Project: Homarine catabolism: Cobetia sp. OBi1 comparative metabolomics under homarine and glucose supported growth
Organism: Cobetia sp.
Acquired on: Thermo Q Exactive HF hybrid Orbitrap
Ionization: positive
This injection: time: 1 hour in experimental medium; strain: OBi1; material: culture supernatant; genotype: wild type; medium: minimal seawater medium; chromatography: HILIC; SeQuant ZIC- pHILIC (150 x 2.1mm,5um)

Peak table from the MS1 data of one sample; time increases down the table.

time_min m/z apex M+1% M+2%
10.59 282.031 2.2e4 - -
10.60 111.040 2.1e4 - -
10.62 141.066 3.3e4 - -
10.62 397.399 2.0e4 - -
10.62 195.088 1.7e4 - -
10.62 247.166 1.7e4 - -
10.63 227.854 2.1e4 - -
10.63 140.144 1.7e4 - -
10.65 94.078 9.2e4 - -
10.65 286.249 2.4e4 - -
10.65 437.044 1.9e4 - -
10.65 207.124 1.9e4 - -
10.65 136.076 1.8e4 - -
10.65 294.207 1.8e4 - -
10.65 210.197 1.7e4 - -
10.66 246.243 2.2e4 - -
10.66 197.097 2.0e4 - -
10.68 134.101 5.8e4 - -
10.68 166.059 3.2e4 - -
10.68 197.112 2.3e4 - -
10.68 144.102 1.8e4 - -
10.70 382.131 1.3e5 - -
10.70 137.038 3.4e4 - -
10.70 274.932 2.0e4 - -
10.70 189.114 2.0e4 - -
10.70 145.069 1.9e4 - -
10.70 211.170 1.8e4 - -
10.71 100.113 1.2e5 - -
10.71 343.055 8.0e4 - -
10.71 171.051 4.1e4 - -
10.71 227.856 2.2e4 - -
10.71 191.041 1.8e4 - -
10.71 124.044 1.6e4 - -
10.73 170.118 3.1e4 - -
10.73 134.072 2.2e4 - -
10.73 680.481 2.2e4 - -
10.73 375.157 2.0e4 - -
10.73 140.959 1.7e4 - -
10.73 97.065 1.7e4 - -
10.74 331.173 2.1e4 - -
10.74 273.254 1.8e4 - -
10.74 158.081 1.7e4 - -
10.74 128.071 1.7e4 - -
10.76 252.145 8.1e4 - -
10.76 161.129 3.4e4 - -
10.76 369.135 2.1e4 - -
10.76 294.973 1.9e4 - -
10.76 75.094 1.7e4 - -
10.77 220.134 5.1e4 - -
10.77 139.087 2.1e4 - -
10.77 128.107 1.9e4 - -
10.77 399.891 1.7e4 - -
10.79 171.077 1.0e5 - -
10.79 131.054 9.3e4 - -
10.80 169.059 1.2e5 - -
10.80 137.071 2.6e4 - -
10.80 314.147 2.1e4 - -
10.80 122.027 1.8e4 - -
10.80 167.093 1.8e4 - -
10.82 430.037 2.4e4 - -
10.82 721.508 1.9e4 - -
10.83 432.036 8.5e4 - -
10.83 385.176 4.6e4 - -
10.83 217.089 3.1e4 - -
10.83 166.966 2.3e4 - -
10.83 172.153 2.3e4 - -
10.83 126.078 2.2e4 - -
10.83 141.102 1.7e4 - -
10.85 148.074 2.8e4 - -
10.85 323.057 2.2e4 - -
10.85 82.015 2.2e4 - -
10.86 181.011 3.7e4 - -
10.86 391.012 3.5e4 - -
10.86 316.189 3.2e4 - -
10.86 153.077 1.9e4 - -
10.86 407.050 1.8e4 - -
10.86 101.080 1.8e4 - -
10.86 108.056 1.7e4 - -
10.88 140.038 3.0e4 - -
10.88 85.048 2.8e4 - -
10.88 340.268 2.5e4 - -
10.90 173.092 4.5e4 - -
10.90 474.998 4.3e4 - -
10.90 111.040 2.9e4 - -
10.90 416.052 2.7e4 - -
10.90 240.104 2.7e4 - -
10.90 65.027 2.2e4 - -
10.91 397.020 9.7e4 - -
10.91 591.155 9.0e4 27 -
10.91 509.011 7.7e4 22 -
10.91 705.104 3.5e4 - -
10.91 564.144 3.0e4 - -
10.91 251.985 2.7e4 - -
10.91 203.053 2.5e4 - -
10.91 530.993 2.3e4 - -
10.91 539.002 2.1e4 - -
10.91 634.967 1.8e4 - -
10.93 75.101 1.5e5 - -
10.93 141.047 1.4e5 - -
10.93 120.066 1.1e5 - -
